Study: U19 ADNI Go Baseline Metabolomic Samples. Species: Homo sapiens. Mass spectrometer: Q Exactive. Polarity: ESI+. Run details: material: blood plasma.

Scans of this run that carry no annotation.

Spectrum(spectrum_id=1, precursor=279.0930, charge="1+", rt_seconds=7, peak_mz=[279.0928, 219.0564, 80.9483, 82.9453, 149.0232, 90.9770, 164.9203, 246.7279, 159.1139, 72.9046, 247.0457, 244.9147, 85.9928, 100.8564, 64.9781, 84.0801, 115.0383, 50.0590], height=[100.0, 15.2, 13.2, 8.6, 7.7, 5.5, 3.9, 2.6, 2.5, 2.5, 2.5, 2.4, 2.4, 2.3, 2.3, 2.2, 2.1, 1.9])

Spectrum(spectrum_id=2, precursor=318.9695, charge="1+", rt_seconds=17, peak_mz=[203.0524, 80.9484, 82.9454, 138.9064, 140.9034], height=[100.0, 82.0, 22.9, 15.6, 8.5])

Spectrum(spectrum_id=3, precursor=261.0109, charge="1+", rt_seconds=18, peak_mz=[135.0028, 80.9483, 82.9454, 144.0083, 99.0124, 106.8532, 55.0295, 62.0426, 118.0863, 117.8864, 69.9478], height=[100.0, 98.2, 49.6, 5.6, 5.3, 4.7, 4.7, 4.6, 4.5, 4.4, 4.2])

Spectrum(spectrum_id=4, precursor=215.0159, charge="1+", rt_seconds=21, peak_mz=[215.0159, 84.9601, 149.0183, 72.0813, 128.9509, 80.9483, 156.0404, 151.0182, 174.9912, 133.0076, 206.0695, 191.0399, 193.0284, 144.8414, 189.0440, 113.9637, 102.9706, 115.1339, 56.9655, 160.0645, 80.0873, 86.0967, 100.0751, 152.0696, 58.0132, 174.9183, 54.0434], height=[100.0, 41.7, 41.5, 41.0, 30.1, 22.7, 14.9, 13.8, 12.7, 12.4, 10.8, 9.8, 8.5, 8.1, 7.6, 7.3, 6.8, 6.7, 6.4, 6.4, 6.3, 6.2, 6.0, 5.8, 5.6, 5.6, 5.1])

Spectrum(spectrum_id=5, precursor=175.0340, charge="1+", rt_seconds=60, peak_mz=[125.0025, 128.9507, 106.9921, 158.0025, 135.9452, 146.9612, 175.0338, 97.0080, 55.9351, 88.9689, 153.9556, 107.9507, 158.9612, 151.9374, 148.0185, 125.9608, 78.9975, 130.0650, 166.0289, 133.9264, 126.9553, 143.0133, 90.9482, 100.1126, 157.1628], height=[100.0, 72.1, 71.8, 35.3, 33.8, 33.6, 30.0, 23.2, 21.2, 16.6, 10.8, 10.8, 10.7, 8.9, 8.4, 7.7, 7.5, 7.3, 5.6, 5.2, 4.7, 4.4, 4.4, 4.2, 4.0])

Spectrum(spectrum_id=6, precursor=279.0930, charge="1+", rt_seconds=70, peak_mz=[279.0929, 219.0568, 80.9484, 164.9205, 149.0232, 90.9772, 120.0809, 166.0858, 82.9454, 220.0593, 156.0112, 127.0308, 106.0773, 155.0847, 157.8273, 144.9277, 200.0699], height=[100.0, 23.4, 13.7, 8.6, 6.0, 5.8, 4.7, 4.7, 3.5, 2.6, 2.5, 2.4, 2.3, 2.2, 2.2, 2.2, 2.1])

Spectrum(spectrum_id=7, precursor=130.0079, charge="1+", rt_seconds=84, peak_mz=[97.0079, 107.9507, 84.0449, 113.9638, 84.0813, 72.9377, 125.9611, 120.0238, 71.9299, 78.9976, 89.9403, 90.9480, 88.9530, 86.0969, 87.0045, 107.0011, 102.0221, 74.0970, 57.0706, 74.0243, 130.0079, 58.0658, 102.0134, 85.0483], height=[100.0, 32.7, 28.4, 24.9, 24.0, 22.6, 21.9, 20.9, 18.5, 16.5, 13.6, 12.4, 11.8, 9.8, 9.4, 8.7, 8.1, 8.0, 7.5, 6.8, 5.5, 5.0, 4.4, 4.1])

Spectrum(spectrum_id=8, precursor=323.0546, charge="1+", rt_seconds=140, peak_mz=[323.0545, 80.9483, 124.9203, 201.1191, 276.8842, 72.0237, 284.7268, 83.0221, 128.9533, 118.0979], height=[100.0, 15.4, 7.4, 6.4, 6.3, 5.6, 5.4, 5.4, 5.3, 5.2])

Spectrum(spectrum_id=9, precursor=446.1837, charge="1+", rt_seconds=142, peak_mz=[196.0787, 252.1418, 197.0825, 352.3640, 164.9202, 221.9853, 158.9637, 185.0974, 72.8970, 179.8300, 223.8372, 65.9148, 51.0241, 53.0437], height=[100.0, 13.0, 12.1, 7.9, 7.7, 7.7, 7.5, 6.5, 6.4, 6.3, 6.1, 5.4, 4.8, 4.4])

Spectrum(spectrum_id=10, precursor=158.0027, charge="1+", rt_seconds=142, peak_mz=[125.0025, 106.9922, 97.0079, 113.9638, 128.9507, 55.9351, 131.9742, 135.9452, 90.9770, 146.9612, 78.9976, 90.9481, 72.9377, 107.9505, 153.9557, 88.9688, 125.9610, 72.0813, 111.9686], height=[100.0, 80.6, 48.8, 48.6, 46.9, 26.5, 24.4, 20.1, 16.8, 15.2, 15.0, 12.3, 12.1, 9.1, 8.1, 7.9, 5.5, 4.9, 4.8])

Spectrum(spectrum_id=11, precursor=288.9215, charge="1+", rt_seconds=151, peak_mz=[90.9770, 220.9342, 164.9201, 168.2107, 269.0642, 287.3474], height=[100.0, 31.2, 11.1, 4.8, 4.7, 4.3])

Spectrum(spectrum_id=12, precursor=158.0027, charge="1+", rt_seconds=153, peak_mz=[125.0025, 106.9922, 97.0079, 113.9638, 128.9507, 55.9351, 131.9742, 90.9770, 135.9452, 78.9975, 146.9611, 72.9377, 90.9481, 107.9508, 72.0814, 153.9558, 125.9610, 88.9688], height=[100.0, 83.3, 49.1, 46.4, 43.4, 29.8, 20.3, 18.4, 18.3, 16.3, 15.6, 11.3, 10.9, 9.1, 8.9, 7.9, 5.1, 5.1])

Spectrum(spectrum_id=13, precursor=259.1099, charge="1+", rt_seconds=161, peak_mz=[85.0289, 240.0960, 241.0997, 60.0815, 169.0461, 201.1120, 186.0488, 72.0816, 144.1015, 131.0726, 192.9396], height=[100.0, 70.7, 22.0, 10.5, 6.7, 6.0, 5.5, 4.9, 4.5, 4.3, 4.2])

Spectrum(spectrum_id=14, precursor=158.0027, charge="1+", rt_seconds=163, peak_mz=[125.0025, 106.9922, 113.9638, 97.0079, 128.9507, 55.9351, 90.9770, 131.9742, 135.9452, 146.9612, 78.9975, 90.9480, 72.0814, 107.9507, 125.9610, 88.9688, 153.9558, 98.0967, 72.9377], height=[100.0, 78.3, 44.9, 41.4, 41.3, 24.7, 24.1, 20.0, 18.8, 13.8, 12.7, 10.7, 8.1, 7.5, 6.9, 6.7, 6.1, 5.7, 5.4])

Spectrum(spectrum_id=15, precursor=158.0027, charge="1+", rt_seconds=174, peak_mz=[125.0025, 106.9922, 97.0079, 113.9638, 128.9507, 90.9771, 55.9351, 135.9452, 131.9741, 78.9975, 90.9481, 146.9613, 72.0813, 72.9377, 98.0967, 107.9506, 88.9689, 153.9558, 111.9687], height=[100.0, 88.4, 47.2, 40.6, 37.7, 23.9, 21.9, 19.5, 18.9, 13.6, 12.2, 11.6, 11.6, 11.0, 9.1, 6.6, 6.5, 6.1, 4.2])

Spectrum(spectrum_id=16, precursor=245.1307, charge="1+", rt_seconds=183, peak_mz=[170.0543, 171.0576, 188.0649, 124.0870, 245.1304, 189.0683, 57.0706], height=[100.0, 27.3, 20.6, 14.6, 5.9, 5.4, 4.5])

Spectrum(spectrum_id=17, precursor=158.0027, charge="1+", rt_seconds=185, peak_mz=[125.0025, 106.9922, 97.0079, 90.9771, 128.9508, 113.9638, 55.9351, 135.9453, 78.9976, 131.9741, 72.0814, 59.0499, 146.9612, 72.9378, 98.0969, 90.9481, 107.9507, 125.9611, 70.0658, 88.9689], height=[100.0, 89.8, 44.3, 36.2, 33.9, 33.5, 20.7, 16.1, 14.3, 13.8, 11.7, 10.3, 9.7, 8.3, 7.9, 7.0, 6.5, 4.8, 4.4, 4.4])

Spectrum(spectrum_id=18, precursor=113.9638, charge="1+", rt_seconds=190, peak_mz=[72.0814, 96.0811, 71.0297, 70.0657, 72.9377, 80.0349, 55.0550, 90.9482, 74.0972, 58.0660, 85.0766, 68.0502, 79.0549, 72.0285, 86.0845], height=[100.0, 57.0, 48.9, 44.0, 31.2, 16.1, 13.4, 13.0, 11.8, 9.0, 8.5, 7.8, 6.1, 4.9, 4.3])

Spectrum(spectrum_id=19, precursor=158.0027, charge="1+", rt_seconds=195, peak_mz=[125.0025, 106.9921, 97.0079, 90.9770, 113.9638, 128.9507, 55.9351, 131.9741, 72.0813, 135.9452, 78.9975, 98.0967, 107.9506, 146.9612, 90.9480, 88.9689, 153.9557, 72.9378, 125.9610], height=[100.0, 73.4, 44.6, 43.1, 32.5, 32.2, 15.7, 14.1, 13.7, 13.2, 13.2, 13.1, 8.6, 8.1, 6.0, 5.1, 5.0, 4.8, 4.7])

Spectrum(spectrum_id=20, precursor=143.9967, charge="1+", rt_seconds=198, peak_mz=[100.1124, 84.9601, 114.1153, 121.9662, 120.0236, 72.0814, 102.9705, 103.9560, 122.0192, 62.9297, 97.0079, 98.0968, 120.9810, 115.1186, 98.0604], height=[100.0, 58.3, 37.5, 34.7, 16.8, 14.7, 12.7, 8.2, 7.1, 5.1, 5.0, 4.7, 4.4, 4.3, 4.0])

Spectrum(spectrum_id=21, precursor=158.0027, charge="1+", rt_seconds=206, peak_mz=[125.0025, 106.9922, 90.9770, 97.0079, 113.9638, 128.9507, 55.9351, 78.9974, 72.0813, 135.9453, 98.0966, 131.9741, 90.9481, 146.9612, 72.9377, 70.0658, 88.9689, 107.9506, 130.0080], height=[100.0, 76.4, 55.4, 41.4, 34.2, 30.7, 18.6, 15.3, 14.9, 14.6, 14.5, 12.6, 7.1, 7.0, 6.7, 6.2, 5.5, 4.9, 4.9])

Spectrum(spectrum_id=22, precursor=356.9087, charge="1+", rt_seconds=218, peak_mz=[90.9770, 220.9341, 288.9218, 96.9221, 80.9484, 164.9199, 270.3009, 82.9454, 95.9626, 255.9192, 144.0210, 122.0678, 335.2496, 157.1459, 242.9827, 169.0408, 172.9835, 119.0642, 196.8380, 59.9614, 80.1088], height=[100.0, 51.3, 21.6, 13.1, 11.1, 10.6, 7.3, 7.3, 6.1, 6.0, 6.0, 5.9, 5.9, 5.8, 5.8, 5.7, 5.7, 5.7, 5.3, 4.6, 4.6])

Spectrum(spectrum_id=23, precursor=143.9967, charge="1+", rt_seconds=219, peak_mz=[100.1124, 84.9601, 121.9662, 114.1153, 72.0813, 120.0236, 103.9559, 102.9706, 122.0193, 62.9297, 58.0658, 85.0764], height=[100.0, 46.1, 41.8, 32.2, 17.0, 13.1, 12.0, 9.4, 7.2, 6.8, 4.6, 4.5])

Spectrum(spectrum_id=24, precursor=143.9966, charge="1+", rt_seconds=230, peak_mz=[100.1124, 121.9662, 84.9602, 114.1153, 72.0813, 120.0238, 103.9558, 102.9705, 62.9297, 122.0193, 98.0967], height=[100.0, 45.8, 35.8, 29.2, 13.8, 12.3, 11.8, 8.5, 7.4, 4.3, 4.2])

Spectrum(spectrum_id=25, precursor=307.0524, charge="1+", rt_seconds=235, peak_mz=[307.0525, 90.9770, 80.9485, 263.0630, 82.9455, 288.9414, 128.9537, 305.2476, 69.0630, 62.0529], height=[100.0, 46.8, 18.7, 13.3, 8.3, 8.0, 7.8, 6.8, 6.1, 5.6])

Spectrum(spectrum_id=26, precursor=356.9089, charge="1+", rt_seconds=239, peak_mz=[90.9770, 220.9341, 288.9211, 82.9455, 164.9202, 318.0234, 297.1050, 247.1476, 80.9483, 330.8971, 354.8335, 175.8791, 252.9273, 96.9223, 115.8868, 157.9804, 315.9038], height=[100.0, 64.2, 31.7, 8.7, 7.3, 6.3, 5.8, 5.6, 4.8, 4.7, 4.7, 4.5, 4.5, 4.5, 4.4, 4.3, 4.3])

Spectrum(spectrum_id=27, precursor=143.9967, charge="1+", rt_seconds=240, peak_mz=[100.1124, 121.9662, 84.9602, 114.1153, 72.0813, 103.9558, 62.9297, 120.0237, 102.9705, 122.0194, 98.0604], height=[100.0, 54.3, 37.8, 19.7, 16.2, 13.5, 9.5, 9.3, 6.9, 4.6, 4.2])

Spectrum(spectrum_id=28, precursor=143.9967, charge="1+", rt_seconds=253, peak_mz=[100.1124, 121.9662, 84.9602, 114.1153, 103.9559, 79.0184, 62.9297, 72.0813, 88.0236, 102.9705, 120.0236, 122.0192], height=[100.0, 82.2, 32.2, 20.3, 19.5, 15.8, 13.8, 12.0, 10.8, 7.1, 6.9, 4.7])

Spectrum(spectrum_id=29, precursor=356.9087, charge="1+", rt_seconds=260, peak_mz=[90.9770, 220.9343, 288.9209, 80.9483, 263.2391, 297.8924, 96.9222, 339.1537, 162.8762, 117.9155, 282.9424, 313.9974], height=[100.0, 61.9, 21.4, 14.3, 5.4, 5.0, 5.0, 4.9, 4.3, 4.1, 4.1, 4.1])

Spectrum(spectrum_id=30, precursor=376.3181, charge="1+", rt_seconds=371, peak_mz=[376.3177, 90.9771, 80.9484, 82.9453, 158.9642, 240.9031, 296.1325, 193.9911, 150.0057, 105.1086, 92.0412, 141.1242, 165.0239, 133.8784, 180.9967, 83.0558, 140.9097], height=[100.0, 51.8, 12.2, 5.5, 5.4, 4.9, 4.7, 4.7, 4.2, 4.1, 4.0, 4.0, 4.0, 3.8, 3.7, 3.7, 3.5])
